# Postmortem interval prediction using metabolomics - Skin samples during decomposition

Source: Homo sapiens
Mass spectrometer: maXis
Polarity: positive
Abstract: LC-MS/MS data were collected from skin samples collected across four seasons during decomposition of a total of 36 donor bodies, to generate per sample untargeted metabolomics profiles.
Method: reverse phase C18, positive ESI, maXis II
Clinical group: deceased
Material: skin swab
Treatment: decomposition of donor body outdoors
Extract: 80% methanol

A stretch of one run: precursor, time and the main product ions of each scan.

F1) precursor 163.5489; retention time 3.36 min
peak 105.035 / 100
peak 105.073 / 21
peak 107.067 / 51
peak 147.081 / 8
peak 153.002 / 28

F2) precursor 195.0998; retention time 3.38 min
peak 113.099 / 10
peak 177.125 / 10
peak 190.986 / 6
peak 191.040 / 6
peak 195.098 / 100

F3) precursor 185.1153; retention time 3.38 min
peak 107.086 / 6
peak 125.090 / 5
peak 160.899 / 9
peak 161.102 / 5
peak 162.084 / 5
peak 163.115 / 5
peak 164.115 / 3
peak 165.120 / 4
peak 167.106 / 13
peak 169.085 / 7
peak 169.126 / 5
peak 185.114 / 100

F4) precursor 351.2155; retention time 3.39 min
peak 95.031 / 40
peak 105.035 / 39
peak 161.051 / 48
peak 173.032 / 45
peak 213.125 / 37
peak 235.075 / 55
peak 235.098 / 50
peak 267.013 / 39
peak 275.125 / 35
peak 293.134 / 38
peak 307.139 / 42
peak 333.194 / 89
peak 335.215 / 40
peak 349.170 / 100

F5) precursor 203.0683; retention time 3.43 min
peak 95.083 / 16
peak 105.036 / 50
peak 106.035 / 16
peak 117.095 / 19
peak 119.053 / 17
peak 140.115 / 13
peak 161.055 / 14
peak 166.090 / 18
peak 178.992 / 19
peak 187.093 / 25
peak 191.056 / 14
peak 195.061 / 18
peak 195.105 / 13
peak 203.065 / 100

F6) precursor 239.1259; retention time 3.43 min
peak 95.053 / 15
peak 105.018 / 15
peak 105.032 / 43
peak 155.098 / 15
peak 163.025 / 22
peak 163.077 / 100
peak 164.085 / 47
peak 165.098 / 13
peak 167.108 / 12
peak 193.128 / 18
peak 209.121 / 30
peak 221.128 / 19
peak 221.153 / 14
peak 222.159 / 14

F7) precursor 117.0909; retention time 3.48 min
peak 99.068 / 11
peak 117.091 / 100

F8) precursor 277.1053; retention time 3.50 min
peak 131.065 / 66
peak 149.008 / 56
peak 179.065 / 56
peak 191.083 / 50
peak 191.133 / 60
peak 193.154 / 52
peak 199.111 / 75
peak 215.030 / 52
peak 216.102 / 70
peak 223.139 / 67
peak 233.032 / 55
peak 261.096 / 53
peak 264.024 / 52
peak 275.166 / 100

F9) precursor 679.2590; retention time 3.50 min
peak 229.142 / 4
peak 337.109 / 49
peak 338.103 / 7
peak 365.136 / 100
peak 365.202 / 3
peak 366.137 / 27
peak 367.146 / 4

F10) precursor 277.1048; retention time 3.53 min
peak 105.040 / 76
peak 107.083 / 100
peak 142.077 / 59
peak 182.050 / 69
peak 197.003 / 46
peak 211.077 / 84
peak 213.926 / 57
peak 214.127 / 50
peak 218.123 / 46
peak 219.083 / 62
peak 241.175 / 71
peak 248.008 / 53
peak 267.042 / 72
peak 275.114 / 62

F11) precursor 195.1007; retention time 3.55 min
peak 85.056 / 34
peak 113.103 / 45
peak 177.130 / 100
peak 178.112 / 30
peak 181.040 / 51

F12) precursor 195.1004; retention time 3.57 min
peak 109.060 / 4
peak 113.087 / 10
peak 141.971 / 8
peak 159.123 / 7
peak 160.113 / 7
peak 177.115 / 5
peak 185.091 / 7
peak 195.098 / 100

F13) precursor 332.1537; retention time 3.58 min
peak 113.088 / 7
peak 125.095 / 7
peak 137.097 / 7
peak 149.057 / 100
peak 149.085 / 8
peak 150.069 / 15
peak 151.097 / 8
peak 168.074 / 9
peak 182.103 / 7
peak 201.135 / 9
peak 213.049 / 7
peak 237.129 / 7
peak 275.059 / 8
peak 293.177 / 9

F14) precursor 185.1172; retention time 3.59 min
peak 95.089 / 41
peak 101.089 / 49
peak 120.090 / 36
peak 124.047 / 34
peak 127.102 / 37
peak 127.984 / 34
peak 139.107 / 27
peak 143.091 / 37
peak 160.008 / 24
peak 163.121 / 58
peak 167.099 / 100
peak 170.989 / 33
peak 175.995 / 54
peak 181.960 / 49

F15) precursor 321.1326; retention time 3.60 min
peak 109.064 / 93
peak 118.084 / 69
peak 123.073 / 84
peak 167.064 / 69
peak 177.062 / 67
peak 193.065 / 74
peak 219.065 / 83
peak 221.013 / 96
peak 225.046 / 91
peak 243.061 / 71
peak 274.236 / 64
peak 279.130 / 100
peak 305.120 / 84
peak 305.199 / 93

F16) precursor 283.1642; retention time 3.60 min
peak 97.062 / 12
peak 105.036 / 11
peak 106.067 / 9
peak 107.050 / 100
peak 135.090 / 7
peak 143.090 / 7
peak 157.068 / 7
peak 175.120 / 7
peak 189.127 / 21
peak 207.053 / 7
peak 211.074 / 9
peak 265.149 / 11
peak 265.252 / 15
peak 281.161 / 10

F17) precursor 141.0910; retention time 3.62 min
peak 95.071 / 25
peak 95.085 / 100
peak 96.094 / 11
peak 141.093 / 56

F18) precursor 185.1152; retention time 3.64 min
peak 85.069 / 20
peak 163.028 / 11
peak 163.093 / 31
peak 163.117 / 29
peak 167.149 / 14
peak 169.089 / 12
peak 181.013 / 23
peak 181.113 / 10
peak 183.091 / 13
peak 185.111 / 100

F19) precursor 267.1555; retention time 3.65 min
peak 169.056 / 8
peak 178.093 / 7
peak 193.118 / 20
peak 204.046 / 6
peak 205.191 / 6
peak 209.135 / 8
peak 223.085 / 6
peak 229.068 / 6
peak 249.043 / 6
peak 249.151 / 9
peak 249.182 / 6
peak 261.077 / 8
peak 265.137 / 12
peak 267.155 / 100

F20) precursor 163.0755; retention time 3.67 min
peak 105.035 / 43
peak 107.067 / 11
peak 138.079 / 11
peak 146.109 / 9
peak 163.078 / 100

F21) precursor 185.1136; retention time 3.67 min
peak 105.034 / 12
peak 106.064 / 8
peak 127.089 / 12
peak 130.068 / 2
peak 137.013 / 7
peak 139.114 / 7
peak 146.958 / 7
peak 163.113 / 46
peak 167.098 / 9
peak 176.173 / 13
peak 181.136 / 8
peak 185.116 / 100

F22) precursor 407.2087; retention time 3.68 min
peak 149.042 / 10
peak 187.103 / 12
peak 195.100 / 25
peak 216.025 / 11
peak 218.051 / 10
peak 229.039 / 14
peak 233.086 / 16
peak 233.110 / 26
peak 249.104 / 18
peak 251.126 / 57
peak 273.114 / 11
peak 293.135 / 10
peak 405.228 / 19
peak 407.209 / 100

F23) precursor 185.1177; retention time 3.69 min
peak 83.081 / 11
peak 85.058 / 21
peak 113.968 / 18
peak 123.096 / 4
peak 127.094 / 14
peak 160.962 / 20
peak 162.009 / 18
peak 163.098 / 19
peak 163.120 / 40
peak 167.106 / 13
peak 181.133 / 17
peak 185.114 / 100

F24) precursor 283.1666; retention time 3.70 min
peak 97.069 / 13
peak 107.048 / 79
peak 133.058 / 13
peak 147.083 / 15
peak 161.099 / 12
peak 167.151 / 14
peak 175.112 / 16
peak 183.104 / 14
peak 189.120 / 17
peak 189.127 / 17
peak 191.182 / 11
peak 209.187 / 14
peak 263.148 / 11
peak 283.164 / 100

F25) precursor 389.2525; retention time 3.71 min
peak 133.080 / 4
peak 149.056 / 4
peak 215.122 / 4
peak 217.080 / 15
peak 247.081 / 6
peak 261.054 / 5
peak 291.247 / 5
peak 307.063 / 6
peak 339.113 / 6
peak 369.130 / 5
peak 371.132 / 4
peak 373.192 / 7
peak 387.286 / 4
peak 389.253 / 100

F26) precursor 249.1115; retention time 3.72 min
peak 81.048 / 35
peak 109.104 / 19
peak 137.097 / 29
peak 171.080 / 33
peak 173.096 / 24
peak 174.121 / 29
peak 175.001 / 33
peak 186.060 / 31
peak 187.993 / 28
peak 207.098 / 21
peak 209.088 / 23
peak 225.109 / 22
peak 233.158 / 29
peak 249.113 / 100

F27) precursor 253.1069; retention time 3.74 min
peak 128.025 / 5
peak 153.023 / 11
peak 155.022 / 13
peak 159.165 / 4
peak 167.129 / 7
peak 170.048 / 100
peak 171.051 / 9
peak 172.043 / 16
peak 177.103 / 8
peak 178.110 / 8
peak 184.156 / 33
peak 195.042 / 13
peak 195.100 / 5
peak 197.049 / 6

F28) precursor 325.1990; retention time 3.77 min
peak 81.074 / 42
peak 165.097 / 48
peak 181.124 / 55
peak 225.068 / 40
peak 227.166 / 40
peak 247.244 / 54
peak 249.133 / 45
peak 265.058 / 41
peak 267.149 / 37
peak 271.146 / 53
peak 273.112 / 53
peak 283.238 / 38
peak 323.109 / 44
peak 323.188 / 100

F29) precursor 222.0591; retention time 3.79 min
peak 107.050 / 20
peak 159.013 / 14
peak 182.064 / 17
peak 199.052 / 8
peak 205.113 / 13
peak 222.061 / 100

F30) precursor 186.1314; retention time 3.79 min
peak 97.062 / 19
peak 121.066 / 7
peak 123.120 / 17
peak 125.046 / 12
peak 145.113 / 13
peak 154.026 / 23
peak 163.087 / 21
peak 163.113 / 100
peak 167.090 / 11
peak 167.103 / 14
peak 181.103 / 10
peak 181.129 / 24
peak 182.112 / 12

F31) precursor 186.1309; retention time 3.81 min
peak 145.085 / 28
peak 145.109 / 44
peak 163.083 / 35
peak 163.116 / 100
peak 167.108 / 34
peak 169.092 / 26
peak 181.116 / 81

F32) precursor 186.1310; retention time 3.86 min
peak 99.081 / 31
peak 123.117 / 26
peak 157.994 / 28
peak 163.093 / 59
peak 163.108 / 55
peak 164.119 / 39
peak 167.094 / 7
peak 175.802 / 23
peak 181.101 / 23
peak 186.131 / 100

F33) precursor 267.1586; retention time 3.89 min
peak 81.066 / 83
peak 95.019 / 100
peak 107.085 / 80
peak 131.083 / 79
peak 137.090 / 59
peak 147.110 / 94
peak 157.066 / 62
peak 165.093 / 69
peak 195.040 / 68
peak 215.015 / 51
peak 217.071 / 59
peak 245.059 / 51
peak 248.222 / 85
peak 251.116 / 72

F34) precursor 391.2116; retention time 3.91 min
peak 110.106 / 20
peak 123.067 / 20
peak 149.024 / 28
peak 165.129 / 22
peak 217.145 / 33
peak 231.128 / 46
peak 233.077 / 36
peak 234.077 / 28
peak 245.125 / 22
peak 245.145 / 26
peak 355.224 / 20
peak 373.213 / 100
peak 374.197 / 32
peak 389.189 / 30

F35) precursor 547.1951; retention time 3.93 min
peak 133.972 / 4
peak 197.077 / 4
peak 233.077 / 21
peak 253.015 / 5
peak 261.103 / 15
peak 307.095 / 5
peak 307.115 / 4
peak 307.152 / 9
peak 309.152 / 4
peak 321.120 / 4
peak 337.106 / 100
peak 338.094 / 18
peak 359.184 / 4
peak 374.216 / 4

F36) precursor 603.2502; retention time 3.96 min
peak 261.107 / 18
peak 365.135 / 100
peak 366.138 / 22
peak 367.129 / 7

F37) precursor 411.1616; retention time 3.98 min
peak 98.046 / 5
peak 149.097 / 10
peak 217.038 / 5
peak 233.076 / 6
peak 237.138 / 5
peak 281.149 / 5
peak 291.089 / 6
peak 295.156 / 6
peak 299.151 / 7
peak 340.206 / 5
peak 351.142 / 19
peak 373.262 / 5
peak 409.188 / 7
peak 411.163 / 100

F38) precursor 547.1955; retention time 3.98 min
peak 233.078 / 10
peak 337.043 / 12
peak 337.104 / 100
peak 338.105 / 16

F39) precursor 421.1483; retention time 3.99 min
peak 93.039 / 3
peak 99.049 / 3
peak 143.114 / 4
peak 150.067 / 3
peak 214.150 / 3
peak 239.114 / 3
peak 241.129 / 3
peak 261.112 / 7
peak 306.103 / 4
peak 366.145 / 4
peak 383.236 / 3
peak 419.210 / 7
peak 419.245 / 13
peak 421.150 / 100

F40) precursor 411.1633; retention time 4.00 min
peak 149.095 / 10
peak 177.052 / 6
peak 215.080 / 8
peak 223.136 / 6
peak 239.168 / 6
peak 249.104 / 6
peak 261.128 / 12
peak 281.164 / 6
peak 351.137 / 23
peak 364.213 / 6
peak 394.283 / 6
peak 409.177 / 7
peak 409.240 / 12
peak 411.165 / 100

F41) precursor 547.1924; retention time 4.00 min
peak 233.075 / 15
peak 261.114 / 34
peak 262.120 / 10
peak 263.112 / 8
peak 267.061 / 9
peak 296.101 / 7
peak 307.189 / 12
peak 309.176 / 19
peak 310.170 / 8
peak 311.254 / 9
peak 331.064 / 13
peak 337.101 / 100
peak 338.088 / 13
peak 338.108 / 14

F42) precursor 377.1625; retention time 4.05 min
peak 105.032 / 27
peak 174.050 / 6
peak 179.009 / 8
peak 191.051 / 9
peak 197.009 / 7
peak 213.114 / 5
peak 215.017 / 11
peak 257.087 / 5
peak 258.100 / 100
peak 259.106 / 10
peak 277.079 / 6
peak 295.087 / 18
peak 313.090 / 10
peak 314.094 / 5

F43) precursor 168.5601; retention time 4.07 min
peak 97.997 / 10
peak 105.033 / 100
peak 106.040 / 18
peak 121.102 / 17
peak 122.111 / 18
peak 151.080 / 17

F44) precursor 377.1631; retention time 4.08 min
peak 105.036 / 11
peak 149.061 / 12
peak 160.992 / 39
peak 179.002 / 20
peak 191.055 / 17
peak 197.012 / 13
peak 198.006 / 11
peak 215.028 / 13
peak 258.100 / 100
peak 289.122 / 12
peak 295.091 / 28
peak 296.073 / 9
peak 313.096 / 26
peak 357.223 / 11

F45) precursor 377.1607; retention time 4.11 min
peak 105.035 / 3
peak 160.992 / 9
peak 179.006 / 4
peak 191.060 / 3
peak 197.013 / 4
peak 197.081 / 5
peak 215.022 / 6
peak 258.101 / 100
peak 259.102 / 3
peak 277.079 / 4
peak 295.083 / 14
peak 313.083 / 3
peak 313.104 / 4

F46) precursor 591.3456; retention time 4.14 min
peak 259.091 / 5
peak 261.108 / 100
peak 262.110 / 16
peak 275.082 / 5
peak 351.099 / 5
peak 351.207 / 10
peak 353.120 / 4
peak 353.149 / 5
peak 353.227 / 81
peak 354.169 / 7
peak 354.238 / 18
peak 355.245 / 8
peak 365.143 / 5
peak 371.229 / 4

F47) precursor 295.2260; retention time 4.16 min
peak 105.037 / 22
peak 105.064 / 12
peak 109.063 / 19
peak 123.023 / 12
peak 151.114 / 14
peak 155.107 / 12
peak 163.113 / 15
peak 177.058 / 13
peak 189.118 / 53
peak 207.130 / 12
peak 277.212 / 100
peak 278.222 / 26
peak 279.207 / 13
peak 293.212 / 14

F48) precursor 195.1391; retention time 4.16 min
peak 85.064 / 9
peak 93.067 / 9
peak 95.087 / 12
peak 97.060 / 13
peak 107.085 / 8
peak 149.132 / 18
peak 151.095 / 11
peak 159.114 / 16
peak 167.142 / 11
peak 172.963 / 12
peak 173.983 / 11
peak 177.086 / 13
peak 177.128 / 18
peak 195.141 / 100

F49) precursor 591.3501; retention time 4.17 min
peak 259.086 / 13
peak 261.112 / 86
peak 262.103 / 15
peak 337.061 / 13
peak 337.105 / 9
peak 349.193 / 10
peak 351.155 / 8
peak 351.210 / 17
peak 353.186 / 22
peak 353.226 / 100
peak 354.230 / 9
peak 355.184 / 12
peak 365.150 / 9
peak 367.148 / 10

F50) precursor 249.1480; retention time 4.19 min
peak 86.923 / 3
peak 96.081 / 9
peak 126.054 / 7
peak 171.127 / 5
peak 179.105 / 10
peak 215.126 / 3
peak 231.143 / 2
peak 246.988 / 5
peak 249.144 / 100

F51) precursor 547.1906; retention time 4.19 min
peak 227.116 / 3
peak 229.115 / 5
peak 233.063 / 16
peak 233.078 / 16
peak 261.109 / 13
peak 297.124 / 4
peak 305.180 / 4
peak 309.205 / 3
peak 310.220 / 3
peak 336.944 / 3
peak 337.108 / 100
peak 338.111 / 16

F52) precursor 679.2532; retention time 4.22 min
peak 121.064 / 4
peak 151.076 / 4
peak 171.113 / 5
peak 193.126 / 5
peak 233.081 / 5
peak 287.208 / 4
peak 295.198 / 4
peak 337.107 / 79
peak 338.099 / 9
peak 365.136 / 100
peak 366.136 / 21
peak 367.134 / 6
peak 367.203 / 4
peak 677.231 / 4

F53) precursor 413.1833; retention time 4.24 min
peak 115.036 / 20
peak 149.058 / 100
peak 193.084 / 22
peak 201.090 / 17
peak 203.092 / 54
peak 235.140 / 30
peak 247.113 / 19
peak 253.139 / 16
peak 271.175 / 17
peak 295.152 / 26
peak 307.109 / 28
peak 307.125 / 33
peak 351.141 / 37
peak 411.210 / 16

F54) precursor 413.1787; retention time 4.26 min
peak 125.099 / 51
peak 149.063 / 40
peak 171.089 / 41
peak 175.030 / 53
peak 189.111 / 89
peak 203.095 / 81
peak 227.135 / 49
peak 235.119 / 51
peak 235.133 / 57
peak 259.092 / 100
peak 261.092 / 73
peak 397.178 / 43
peak 397.231 / 42
peak 411.199 / 99

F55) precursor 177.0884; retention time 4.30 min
peak 176.038 / 6
peak 177.026 / 2
peak 177.087 / 100

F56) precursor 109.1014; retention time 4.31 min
peak 82.265 / 2
peak 109.103 / 100

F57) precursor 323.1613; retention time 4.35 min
peak 105.033 / 6
peak 137.128 / 7
peak 167.103 / 12
peak 179.000 / 7
peak 181.090 / 7
peak 197.020 / 6
peak 199.199 / 6
peak 227.199 / 9
peak 265.260 / 8
peak 277.165 / 7
peak 283.256 / 7
peak 313.099 / 6
peak 318.985 / 8
peak 323.165 / 100

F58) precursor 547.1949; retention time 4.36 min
peak 165.049 / 3
peak 233.071 / 17
peak 234.076 / 4
peak 261.111 / 6
peak 277.189 / 3
peak 307.155 / 3
peak 337.033 / 5
peak 337.103 / 100
peak 338.107 / 20
peak 339.115 / 5
peak 545.331 / 3

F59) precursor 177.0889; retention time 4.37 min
peak 95.089 / 100
peak 160.091 / 57

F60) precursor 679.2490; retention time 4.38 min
peak 177.100 / 5
peak 185.135 / 3
peak 337.106 / 60
peak 338.064 / 4
peak 338.104 / 8
peak 351.217 / 10
peak 352.223 / 4
peak 353.238 / 6
peak 363.217 / 4
peak 365.135 / 100
peak 366.138 / 30
peak 367.149 / 5
peak 367.194 / 4

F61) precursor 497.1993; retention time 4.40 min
peak 121.103 / 6
peak 175.115 / 7
peak 233.077 / 9
peak 259.094 / 8
peak 260.068 / 4
peak 261.107 / 100
peak 262.113 / 11
peak 337.112 / 4
peak 353.238 / 4
peak 377.157 / 4
peak 437.140 / 6
peak 437.181 / 10
peak 438.176 / 4
peak 497.195 / 65

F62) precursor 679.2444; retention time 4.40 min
peak 336.176 / 3
peak 337.102 / 56
peak 338.110 / 13
peak 339.105 / 5
peak 351.210 / 6
peak 352.209 / 3
peak 365.136 / 100
peak 366.134 / 16

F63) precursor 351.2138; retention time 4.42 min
peak 147.072 / 24
peak 166.095 / 26
peak 170.976 / 29
peak 183.096 / 26
peak 195.054 / 27
peak 195.095 / 35
peak 197.118 / 29
peak 213.081 / 37
peak 245.071 / 31
peak 277.151 / 30
peak 290.111 / 28
peak 320.920 / 27
peak 349.160 / 31
peak 349.199 / 100

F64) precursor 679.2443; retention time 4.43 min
peak 337.101 / 59
peak 337.192 / 4
peak 338.111 / 13
peak 351.210 / 6
peak 352.218 / 4
peak 353.225 / 7
peak 363.173 / 5
peak 365.134 / 100
peak 365.201 / 4
peak 366.137 / 26
peak 367.137 / 5

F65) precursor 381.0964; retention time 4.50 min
peak 149.050 / 10
peak 178.072 / 9
peak 191.133 / 14
peak 223.098 / 9
peak 233.073 / 18
peak 234.086 / 9
peak 240.176 / 12
peak 265.162 / 9
peak 269.208 / 10
peak 309.870 / 11
peak 318.110 / 9
peak 379.174 / 25
peak 379.213 / 18
peak 381.102 / 100

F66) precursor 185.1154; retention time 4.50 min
peak 99.035 / 12
peak 143.108 / 14
peak 164.128 / 11
peak 167.107 / 11
peak 169.114 / 10
peak 185.112 / 100

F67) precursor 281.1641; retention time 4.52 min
peak 85.110 / 46
peak 95.086 / 35
peak 107.049 / 34
peak 127.111 / 44
peak 131.089 / 39
peak 179.099 / 36
peak 185.149 / 36
peak 197.048 / 70
peak 211.076 / 100
peak 219.174 / 45
peak 225.089 / 37
peak 225.117 / 33
peak 263.104 / 44
peak 265.130 / 37

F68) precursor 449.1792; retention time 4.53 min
peak 123.041 / 5
peak 162.003 / 4
peak 178.091 / 4
peak 186.106 / 4
peak 205.087 / 7
peak 229.067 / 16
peak 233.073 / 7
peak 261.114 / 5
peak 333.069 / 6
peak 333.090 / 6
peak 447.176 / 4
peak 447.219 / 10
peak 447.262 / 6
peak 449.179 / 100

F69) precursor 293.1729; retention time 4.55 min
peak 105.031 / 59
peak 123.037 / 68
peak 151.074 / 47
peak 165.076 / 51
peak 181.092 / 65
peak 183.100 / 100
peak 229.044 / 49
peak 233.080 / 82
peak 233.122 / 51
peak 235.133 / 55
peak 247.089 / 49
peak 254.080 / 54
peak 275.121 / 57
peak 291.194 / 70

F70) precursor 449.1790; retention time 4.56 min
peak 105.030 / 16
peak 149.026 / 37
peak 149.061 / 72
peak 193.091 / 26
peak 227.121 / 22
peak 237.075 / 32
peak 241.149 / 16
peak 245.142 / 31
peak 259.159 / 16
peak 341.101 / 24
peak 429.239 / 20
peak 430.262 / 15
peak 447.215 / 14
peak 449.179 / 100

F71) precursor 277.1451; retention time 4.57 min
peak 143.091 / 13
peak 145.065 / 15
peak 158.074 / 11
peak 165.068 / 29
peak 169.052 / 8
peak 169.107 / 9
peak 179.099 / 10
peak 180.092 / 10
peak 195.114 / 9
peak 213.135 / 23
peak 225.078 / 8
peak 233.134 / 12
peak 241.117 / 9
peak 277.143 / 100

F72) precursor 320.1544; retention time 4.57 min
peak 81.070 / 91
peak 99.041 / 42
peak 120.081 / 47
peak 132.097 / 66
peak 145.081 / 47
peak 155.118 / 66
peak 163.043 / 42
peak 182.049 / 41
peak 184.123 / 58
peak 211.133 / 48
peak 231.085 / 62
peak 261.101 / 100
peak 267.071 / 43
peak 269.076 / 68

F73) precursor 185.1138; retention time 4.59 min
peak 111.121 / 8
peak 126.061 / 9
peak 132.961 / 13
peak 133.094 / 16
peak 143.108 / 17
peak 145.125 / 10
peak 149.134 / 8
peak 160.974 / 10
peak 163.106 / 8
peak 167.105 / 11
peak 185.114 / 100

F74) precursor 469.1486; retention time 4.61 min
peak 99.046 / 1
peak 233.046 / 1
peak 233.077 / 8
peak 234.088 / 2
peak 261.034 / 1
peak 261.057 / 3
peak 261.107 / 21
peak 266.121 / 1
peak 310.132 / 1
peak 337.199 / 1
peak 347.126 / 1
peak 381.105 / 1
peak 467.231 / 2
peak 469.148 / 100

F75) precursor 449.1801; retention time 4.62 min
peak 105.039 / 7
peak 149.021 / 30
peak 149.062 / 15
peak 150.032 / 7
peak 195.034 / 9
peak 229.074 / 17
peak 231.070 / 8
peak 233.084 / 18
peak 261.113 / 7
peak 397.264 / 7
peak 447.146 / 9
peak 447.215 / 15
peak 447.270 / 7
peak 449.180 / 100

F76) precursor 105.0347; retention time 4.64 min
peak 105.034 / 100
peak 105.073 / 17

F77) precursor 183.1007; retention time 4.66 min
peak 109.078 / 8
peak 123.072 / 6
peak 125.117 / 4
peak 141.954 / 10
peak 142.817 / 4
peak 150.894 / 4
peak 159.965 / 28
peak 165.034 / 11
peak 165.099 / 19
peak 170.051 / 7
peak 177.976 / 15
peak 183.098 / 100

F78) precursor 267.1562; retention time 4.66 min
peak 98.094 / 19
peak 105.038 / 17
peak 140.985 / 15
peak 149.060 / 18
peak 167.039 / 20
peak 207.142 / 21
peak 233.154 / 15
peak 248.132 / 19
peak 249.162 / 24
peak 251.145 / 14
peak 251.197 / 32
peak 265.113 / 16
peak 265.164 / 19
peak 267.155 / 100

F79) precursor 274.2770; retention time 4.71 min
peak 99.986 / 67
peak 101.093 / 48
peak 102.092 / 79
peak 106.084 / 51
peak 177.121 / 84
peak 191.026 / 49
peak 193.190 / 100
peak 230.244 / 57
peak 234.189 / 64
peak 244.096 / 38
peak 256.252 / 23
peak 257.172 / 70
peak 258.166 / 14

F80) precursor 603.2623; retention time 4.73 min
peak 261.074 / 6
peak 261.109 / 23
peak 262.115 / 5
peak 287.130 / 6
peak 337.105 / 5
peak 355.129 / 5
peak 365.062 / 8
peak 365.135 / 100
peak 366.130 / 26
peak 367.155 / 5
peak 393.207 / 5
peak 527.245 / 6
peak 600.322 / 5
peak 601.216 / 6

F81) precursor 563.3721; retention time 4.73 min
peak 178.065 / 4
peak 227.131 / 5
peak 261.110 / 8
peak 323.185 / 8
peak 337.096 / 11
peak 338.117 / 6
peak 353.104 / 5
peak 355.204 / 6
peak 373.188 / 5
peak 397.216 / 4
peak 447.261 / 6
peak 547.343 / 6
peak 561.330 / 15
peak 563.375 / 100

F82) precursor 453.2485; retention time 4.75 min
peak 145.067 / 7
peak 165.095 / 9
peak 167.106 / 7
peak 227.124 / 10
peak 232.993 / 7
peak 233.067 / 8
peak 267.128 / 8
peak 268.144 / 6
peak 302.139 / 7
peak 323.078 / 7
peak 393.212 / 12
peak 451.204 / 17
peak 451.272 / 14
peak 453.242 / 100

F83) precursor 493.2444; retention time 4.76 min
peak 97.101 / 29
peak 197.011 / 49
peak 233.087 / 65
peak 259.079 / 36
peak 261.100 / 34
peak 283.151 / 31
peak 285.204 / 28
peak 287.143 / 45
peak 295.165 / 30
peak 324.111 / 28
peak 337.099 / 29
peak 460.254 / 28
peak 491.246 / 61
peak 491.300 / 100

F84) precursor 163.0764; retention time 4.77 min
peak 105.034 / 53
peak 163.074 / 100

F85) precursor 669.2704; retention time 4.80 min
peak 185.135 / 5
peak 227.144 / 12
peak 245.149 / 7
peak 337.106 / 8
peak 353.101 / 8
peak 366.139 / 5
peak 429.191 / 4
peak 489.215 / 11
peak 549.220 / 12
peak 609.237 / 31
peak 610.240 / 7
peak 667.257 / 5
peak 667.319 / 5
peak 669.274 / 100

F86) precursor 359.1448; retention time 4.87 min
peak 93.070 / 15
peak 107.085 / 7
peak 119.017 / 10
peak 121.099 / 8
peak 155.042 / 10
peak 163.078 / 100
peak 189.038 / 11
peak 193.105 / 9
peak 229.102 / 8
peak 243.179 / 11
peak 293.217 / 12
peak 342.191 / 8
peak 343.154 / 9
peak 343.204 / 11

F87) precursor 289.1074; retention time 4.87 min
peak 99.030 / 19
peak 125.095 / 19
peak 141.164 / 19
peak 157.123 / 29
peak 169.117 / 24
peak 179.001 / 20
peak 199.025 / 23
peak 235.194 / 27
peak 251.199 / 27
peak 253.215 / 19
peak 269.184 / 19
peak 273.191 / 30
peak 287.125 / 29
peak 289.107 / 100

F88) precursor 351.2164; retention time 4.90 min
peak 91.041 / 79
peak 105.028 / 48
peak 144.081 / 53
peak 147.122 / 52
peak 153.061 / 52
peak 163.093 / 55
peak 201.044 / 51
peak 215.109 / 48
peak 253.160 / 70
peak 309.124 / 69
peak 319.161 / 70
peak 331.229 / 65
peak 349.156 / 100
peak 349.204 / 61

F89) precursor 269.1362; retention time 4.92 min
peak 81.070 / 6
peak 87.050 / 8
peak 105.036 / 5
peak 105.075 / 5
peak 123.106 / 7
peak 125.091 / 7
peak 142.097 / 5
peak 159.118 / 5
peak 160.119 / 5
peak 163.080 / 9
peak 179.003 / 5
peak 211.100 / 8
peak 267.146 / 5
peak 269.134 / 100

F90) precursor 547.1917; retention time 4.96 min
peak 233.082 / 19
peak 261.110 / 6
peak 337.038 / 9
peak 337.105 / 100
peak 338.109 / 21
peak 545.294 / 5

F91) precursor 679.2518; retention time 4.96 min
peak 261.110 / 3
peak 335.206 / 4
peak 337.105 / 60
peak 338.105 / 12
peak 365.137 / 100
peak 366.142 / 26
peak 367.127 / 3
